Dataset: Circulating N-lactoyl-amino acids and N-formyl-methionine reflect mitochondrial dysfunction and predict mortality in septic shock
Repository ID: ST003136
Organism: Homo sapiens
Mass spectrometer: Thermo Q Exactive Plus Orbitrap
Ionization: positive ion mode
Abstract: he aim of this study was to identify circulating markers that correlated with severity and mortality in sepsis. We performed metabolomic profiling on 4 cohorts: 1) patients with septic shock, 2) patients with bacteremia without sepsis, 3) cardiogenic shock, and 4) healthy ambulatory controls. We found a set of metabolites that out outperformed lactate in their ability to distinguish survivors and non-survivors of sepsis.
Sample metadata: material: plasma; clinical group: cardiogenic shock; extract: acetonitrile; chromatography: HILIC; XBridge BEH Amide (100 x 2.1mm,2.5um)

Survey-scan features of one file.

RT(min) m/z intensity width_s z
2.10 464.181 1.1e5 17 -
2.10 357.282 9.4e4 22 -
2.10 499.275 7.8e4 12 -
2.10 433.204 6.2e4 12 -
2.12 326.709 1.0e6 19 2
2.12 784.489 9.6e5 23 -
2.12 368.719 9.2e5 20 2
2.12 676.004 7.4e5 24 -
2.12 390.732 6.4e5 22 1
2.12 828.515 4.7e5 20 -
2.12 333.206 3.7e5 20 2
2.12 424.277 3.3e5 22 -
2.12 318.196 2.3e5 19 -
2.12 481.261 1.7e5 14 -
2.12 76.932 1.3e5 19 -
2.12 185.137 1.3e5 11 -
2.12 611.392 1.2e5 19 -
2.12 509.379 9.3e4 11 -
2.12 124.897 8.6e4 14 -
2.12 481.348 7.9e4 8 -
2.12 72.600 7.8e4 17 -
2.12 486.197 7.0e4 24 -
2.14 824.484 8.0e5 24 1
2.14 370.735 7.5e5 22 1
2.14 335.724 6.7e5 19 -
2.14 868.510 4.8e5 23 -
2.14 72.488 2.7e5 17 -
2.14 562.332 2.1e5 19 -
2.14 366.263 1.8e5 24 -
2.14 600.281 1.7e5 70 -
2.14 72.040 1.6e5 19 -
2.14 413.247 1.6e5 18 -
2.14 77.380 1.4e5 20 -
2.14 609.309 1.4e5 18 -
2.14 565.283 1.4e5 17 -
2.14 338.193 1.4e5 20 -
2.14 613.340 1.3e5 18 -
2.14 804.455 1.3e5 12 -
2.14 532.327 1.2e5 22 -
2.14 873.545 1.2e5 24 -
2.14 569.342 1.2e5 25 -
2.14 786.495 1.1e5 22 -
2.14 82.272 8.6e4 18 -
2.14 347.709 8.3e4 12 -
2.14 669.308 8.2e4 20 -
2.14 101.060 8.0e4 11 -
2.14 81.824 7.9e4 20 -
2.14 323.170 7.8e4 11 -
2.14 880.588 6.7e4 11 -
2.14 701.392 6.6e4 11 -
2.16 333.144 8.7e5 20 1
2.16 597.286 3.2e5 49 1
2.16 302.214 2.8e5 25 -
2.16 912.536 2.6e5 25 -
2.16 446.290 2.5e5 20 -
2.16 220.060 2.1e5 16 -
2.16 317.149 1.6e5 37 -
2.16 341.251 1.1e5 18 -
2.16 358.739 1.1e5 17 -
2.16 325.195 9.2e4 17 -
2.16 603.534 8.7e4 10 -
2.18 316.190 4.4e5 25 1
2.18 414.761 2.0e5 17 -
2.18 492.191 1.8e5 28 -
2.18 478.197 1.8e5 30 1
2.18 340.209 1.7e5 20 -
2.18 195.113 1.5e5 13 -
2.18 653.336 1.3e5 18 -
2.18 490.317 1.1e5 22 -
2.18 428.069 7.2e4 17 -
2.18 318.698 6.8e4 17 -
2.18 170.081 6.4e4 8 -
2.18 135.047 6.1e4 7 -
2.20 104.071 6.2e5 12 -
2.20 392.748 3.4e5 24 -
2.20 194.103 3.3e5 11 -
2.20 371.237 2.9e5 19 -
2.20 99.044 2.4e5 11 -
2.20 153.072 2.3e5 14 -
2.20 167.073 1.9e5 12 -
2.20 369.723 1.2e5 20 -
2.20 444.777 9.5e4 20 -
2.20 741.387 6.0e4 6 -
2.22 423.776 1.0e6 23 1
2.22 422.262 5.0e5 23 2
2.22 785.492 3.8e5 23 -
2.22 546.355 3.5e5 28 -
2.22 568.339 3.2e5 25 -
2.22 510.355 3.0e5 25 1
2.22 531.826 2.8e5 24 -
2.22 488.301 2.7e5 25 -
2.22 677.007 2.4e5 24 -
2.22 434.758 2.3e5 12 -
2.22 98.060 2.3e5 13 -
2.22 872.541 2.2e5 24 -
2.22 829.518 2.0e5 22 1
2.22 400.750 1.2e5 23 -
2.22 570.355 1.2e5 24 -
2.22 442.352 9.9e4 25 -
2.22 446.791 9.3e4 18 -
2.22 657.365 8.9e4 20 -
2.22 164.074 8.9e4 12 -
2.22 598.265 8.8e4 39 -
2.22 916.567 8.7e4 25 -
2.22 126.895 8.4e4 14 -
2.22 102.055 7.8e4 18 -
2.22 957.565 7.8e4 21 -
2.22 782.165 7.6e4 17 -
2.22 466.352 5.1e4 6 -
2.22 228.076 4.7e4 12 -
2.22 112.076 4.2e4 22 -
2.24 343.267 4.6e5 25 -
2.24 391.234 2.4e5 20 -
2.24 483.363 7.5e4 18 -
2.24 71.049 7.3e4 10 -
2.24 194.092 7.1e4 10 -
2.24 566.321 5.9e4 12 -
2.24 93.021 5.4e4 54 -
2.26 211.108 6.9e4 8 -
2.26 166.086 5.9e4 11 -
2.28 181.170 1.2e5 13 -
2.28 331.267 8.0e4 14 -
2.28 153.074 6.7e4 13 -
2.28 423.737 5.2e4 8 -
2.28 685.440 4.9e4 5 -
2.30 467.301 9.3e5 24 2
2.30 494.323 9.1e5 24 1
2.30 509.311 8.9e5 23 -
2.30 658.286 5.3e5 24 1
2.30 130.159 4.8e5 16 1
2.30 489.314 4.8e5 25 2
2.30 412.745 3.6e5 23 -
2.30 553.337 2.7e5 27 1
2.30 154.063 2.7e5 14 -
2.30 508.376 2.5e5 22 -
2.30 326.217 2.3e5 13 -
2.30 479.296 2.1e5 23 -
2.30 338.232 2.0e5 23 -
2.30 462.201 2.0e5 33 1
2.30 155.070 1.9e5 13 -
2.30 869.513 1.9e5 23 1
2.30 414.321 1.5e5 23 -
2.30 533.341 1.4e5 13 -
2.30 956.562 1.3e5 23 -
2.30 575.350 1.3e5 28 1
2.30 522.222 1.3e5 33 -
2.30 483.327 1.1e5 24 -
2.30 510.392 9.0e4 11 -
2.30 555.353 7.0e4 20 -
2.30 401.724 6.2e4 7 -
2.30 440.337 5.9e4 12 -
2.30 661.988 5.5e4 8 -
2.30 316.142 5.5e4 17 -
2.30 991.669 5.4e4 12 -
2.30 520.379 5.0e4 12 -
2.30 811.515 4.8e4 11 -
2.30 99.092 4.3e4 11 -
2.32 317.251 1.0e6 28 -
2.32 328.248 6.6e5 24 1
2.32 542.321 6.4e5 19 1
2.32 177.066 6.4e5 13 1
2.32 127.086 4.1e5 13 -
2.32 519.325 3.8e5 15 -
2.32 526.292 3.0e5 29 1
2.32 511.327 2.7e5 23 -
2.32 130.086 2.7e5 15 -
2.32 123.092 2.1e5 18 -
2.32 554.392 1.8e5 11 1
2.32 153.061 1.5e5 7 -
2.32 104.107 1.5e5 11 -
2.32 558.295 1.3e5 11 -
2.32 913.540 1.3e5 23 -
2.32 259.176 1.2e5 12 -
2.32 108.044 1.1e5 11 -
2.32 508.339 1.1e5 23 -
2.32 469.312 1.1e5 15 -
2.32 578.390 1.1e5 8 -
2.32 481.312 9.5e4 17 -
2.32 416.336 8.9e4 24 1
2.32 415.263 8.3e4 13 -
2.32 462.266 7.2e4 23 -
2.32 276.199 6.0e4 14 -
2.32 81.053 4.9e4 23 -
2.32 960.592 4.8e4 12 -
2.32 510.817 4.4e4 12 -
2.34 124.076 9.7e4 12 -
2.34 826.192 5.0e4 10 -
2.34 92.049 4.2e4 9 -
2.36 154.050 1.0e6 11 1
2.36 241.093 1.4e5 12 -
2.38 183.113 6.3e5 13 1
2.38 159.076 1.6e5 11 -
2.38 176.070 1.4e5 13 -
2.38 177.112 1.2e5 14 -
2.38 147.003 1.2e5 13 -
2.38 318.254 1.1e5 21 -
2.38 533.842 7.2e4 20 -
2.38 218.150 5.4e4 9 -
2.40 502.292 6.8e5 24 1
2.40 531.324 4.4e5 26 -
